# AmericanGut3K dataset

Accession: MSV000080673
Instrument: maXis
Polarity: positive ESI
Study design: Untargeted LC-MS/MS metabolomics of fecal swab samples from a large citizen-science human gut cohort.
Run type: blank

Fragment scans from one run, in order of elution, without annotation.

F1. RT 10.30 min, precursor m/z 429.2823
427.3027 999; 429.2796 289; 190.9016 86; 259.1251 82; 316.0971 64; 371.1508 64; 90.9767 57; 226.9413 53; 202.0731 46; 371.9054 46; 290.9338 44; 348.2716 44; 360.1477 44; 427.2055 42

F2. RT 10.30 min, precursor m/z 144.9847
121.9660 999; 144.9824 465; 131.9602 173; 122.9681 45; 117.9793 42; 123.9642 31; 127.9733 25

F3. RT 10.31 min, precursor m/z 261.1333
261.1310 999; 90.9748 153; 111.0455 93; 259.1066 89; 82.9434 73; 191.0652 73; 256.8964 67; 172.9901 61

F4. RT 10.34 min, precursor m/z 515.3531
515.3567 999; 288.1161 64; 450.9794 64; 457.3805 54; 495.8369 54; 513.3437 54; 433.0151 50; 461.7719 50; 190.9020 49; 302.1762 40; 226.8868 39; 455.3703 39; 472.9604 37; 290.8048 35

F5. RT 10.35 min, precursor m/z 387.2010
387.1981 999; 385.2577 390; 341.1923 186; 80.9456 97; 310.8062 82; 218.9908 62; 82.9458 60; 253.1062 49; 297.2159 49; 283.1589 46; 360.2553 44; 371.2241 42; 243.1190 38; 385.0605 29

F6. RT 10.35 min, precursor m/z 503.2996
457.2865 999; 501.3415 773; 200.9485 368; 445.3288 357; 289.1618 345; 449.2015 333; 399.2330 309; 315.9331 297; 87.0439 285; 239.0671 273; 383.1265 262; 487.2938 262; 268.9177 250; 333.9935 250

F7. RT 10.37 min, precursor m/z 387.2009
387.1997 999; 385.2541 450; 341.1967 108; 314.1761 75; 385.2914 58; 385.0645 56; 80.9433 52; 184.8896 42; 320.8684 40; 96.9184 38

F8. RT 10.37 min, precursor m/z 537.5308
282.2786 999; 537.5273 820; 299.3040 318; 283.2810 174; 281.2932 130; 489.8124 118; 535.5452 115; 284.2531 85; 187.1245 82; 356.0574 73; 270.2787 71; 496.9752 71; 226.9492 68; 398.9781 68

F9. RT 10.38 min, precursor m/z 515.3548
515.3481 999; 513.3334 132; 469.3167 115; 322.0861 90; 513.2417 82; 262.9007 76; 190.8957 73; 471.0030 70; 101.0554 68; 474.0092 68; 444.9976 62; 513.4003 62; 275.1186 59; 277.2650 59

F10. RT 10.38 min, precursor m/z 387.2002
387.1970 999; 385.2515 456; 342.2063 120; 371.2216 106; 341.2025 91; 385.1945 84; 218.9041 72; 367.0210 72; 371.7650 72; 384.9818 65; 340.0807 60; 385.3521 55; 220.9563 53; 283.1479 50

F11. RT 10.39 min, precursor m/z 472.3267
303.0829 999; 271.2287 882; 456.2952 852; 469.5592 793; 169.1493 705; 425.3369 705; 167.0343 676; 470.3240 647; 269.0574 617; 449.7000 588; 468.0052 588; 469.3849 588; 278.9276 558; 327.1598 529

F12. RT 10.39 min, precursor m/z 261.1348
261.1346 999; 210.8858 145; 240.9866 80; 175.0591 70; 241.9620 44

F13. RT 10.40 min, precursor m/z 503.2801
503.2818 999; 457.2892 165; 501.3379 118; 459.2726 69; 500.4672 69; 168.9812 63; 500.4037 59; 172.9990 57; 157.0276 55; 107.9651 53; 422.8674 51; 152.9396 49; 337.1464 47; 365.2789 47

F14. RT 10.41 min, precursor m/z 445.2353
445.2394 999; 443.3027 337; 443.3343 296; 399.2275 106; 145.1863 78; 347.2633 60; 331.1610 58; 398.6867 56; 223.0642 50; 371.2278 45; 376.1992 41; 276.9521 40; 315.2858 40; 372.1382 40

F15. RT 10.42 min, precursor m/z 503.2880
503.2853 999; 501.3354 147; 457.2763 81; 319.1498 67; 211.0226 66; 226.1432 64; 471.1634 52; 198.0807 50; 107.9660 46; 272.9791 46; 486.3170 46; 460.9923 44; 158.9858 42; 383.2207 42

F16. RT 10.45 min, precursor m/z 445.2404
445.2422 999; 399.2390 241; 443.2969 223; 443.3410 219; 309.9028 94; 299.1447 70; 89.0601 68; 443.2452 68; 243.1172 64; 343.1502 57; 225.0484 55; 310.2473 55; 345.1882 55; 148.0001 50

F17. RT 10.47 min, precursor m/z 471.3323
471.3284 999; 425.2880 107; 456.3836 102; 158.9605 77; 261.0836 72; 468.5423 72; 469.2449 70; 200.1729 67; 468.3860 62; 469.3552 62; 216.9268 60; 337.1797 60; 171.0504 55; 236.9923 55

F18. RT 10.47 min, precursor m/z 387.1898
385.2597 999; 341.2123 300; 89.0574 164; 364.9884 164; 225.1830 150; 283.1492 127; 329.1469 122; 369.2331 108; 336.2366 103; 324.9219 99; 353.2322 99; 284.1334 94; 325.3316 75

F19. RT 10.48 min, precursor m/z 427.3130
90.9745 999; 151.0730 541; 242.2753 485; 369.8239 444; 425.2508 430; 359.2110 416; 190.8954 402; 262.2531 374; 171.1337 361; 177.0220 347; 367.2014 319; 192.2459 291; 357.0155 291; 238.1347 277

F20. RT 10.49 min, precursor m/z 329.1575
329.1583 999; 108.8527 123; 90.9751 120; 282.8969 112; 232.1474 93; 327.1031 88; 141.1261 85; 327.3852 82; 304.9972 79; 283.1617 74; 187.0728 71; 259.1143 68; 327.0551 68; 206.1407 63

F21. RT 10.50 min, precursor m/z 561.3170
559.5181 999; 561.3239 134; 559.3810 99; 515.3182 23

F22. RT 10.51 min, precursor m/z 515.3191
513.5071 999; 512.5049 932; 85.1000 583; 392.1958 566; 513.3459 533; 469.3074 516; 512.4073 500; 487.3558 466; 309.8109 450; 177.0157 433; 145.1006 416; 226.9451 416; 470.3208 416; 290.1728 400

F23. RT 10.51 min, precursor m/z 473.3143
471.3310 999; 473.3132 347; 147.0912 79; 353.1588 64; 381.7276 58; 409.1309 56; 404.0433 54; 113.0947 52; 288.1583 52; 303.0367 52; 343.2061 48; 402.9704 46; 404.2026 46; 470.3260 42

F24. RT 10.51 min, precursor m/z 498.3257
495.5694 999; 496.5711 313; 87.0443 119; 457.2779 67; 496.2801 57; 495.2445 55; 457.3472 52; 238.9171 48; 494.5591 41; 175.1307 38; 449.2500 38; 482.2884 38; 495.1225 38; 495.8141 38
